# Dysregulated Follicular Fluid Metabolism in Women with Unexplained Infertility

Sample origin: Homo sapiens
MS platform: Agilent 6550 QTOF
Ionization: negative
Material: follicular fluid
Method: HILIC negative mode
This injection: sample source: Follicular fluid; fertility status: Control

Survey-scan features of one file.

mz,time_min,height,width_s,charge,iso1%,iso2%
101.9244,19.19,5.5e2,57,-,-,-
196.8953,19.19,5.0e2,13,-,-,-
264.8554,19.19,4.3e2,10,-,-,-
150.9459,19.19,4.1e2,10,-,-,-
160.9763,19.19,3.8e2,21,-,-,-
169.8338,19.22,7.5e2,27,-,-,-
185.8778,19.22,6.5e2,14,-,-,-
187.8698,19.22,5.6e2,23,-,-,-
110.9083,19.22,5.2e2,10,-,-,-
160.9011,19.22,5.1e2,10,-,-,-
306.7592,19.22,4.5e2,10,-,-,-
284.8562,19.22,3.4e2,17,-,-,-
154.9733,19.24,7.4e2,44,-,-,-
162.0188,19.24,7.1e2,39,-,-,-
165.8998,19.24,6.2e2,11,-,-,-
232.8384,19.24,5.9e2,33,-,-,-
151.9161,19.24,5.6e2,15,-,-,-
138.9172,19.24,5.5e2,31,-,-,-
275.8733,19.24,4.7e2,9,-,-,-
171.0165,19.24,3.4e2,7,-,-,-
148.8984,19.26,5.5e2,38,-,-,-
317.8271,19.26,4.6e2,26,-,-,-
611.1460,19.26,3.2e2,11,-,-,-
411.6524,19.27,6.4e2,7,-,-,-
172.9558,19.27,5.3e2,19,-,-,-
168.9487,19.27,4.9e2,45,-,-,-
292.8301,19.27,4.5e2,7,-,-,-
262.8541,19.27,4.4e2,11,-,-,-
305.8187,19.27,3.6e2,17,-,-,-
299.9523,19.27,3.1e2,12,-,-,-
208.8669,19.29,8.9e2,16,-,-,-
143.8652,19.29,8.3e2,37,-,-,-
116.0498,19.29,5.7e2,20,-,-,-
140.9183,19.29,4.3e2,20,-,-,-
201.1006,19.29,4.2e2,13,-,-,-
307.8186,19.29,3.5e2,15,-,-,-
279.8055,19.29,2.6e2,10,-,-,-
198.8888,19.31,7.7e2,10,-,-,-
181.8380,19.31,6.2e2,28,-,-,-
276.8237,19.31,6.0e2,19,-,-,-
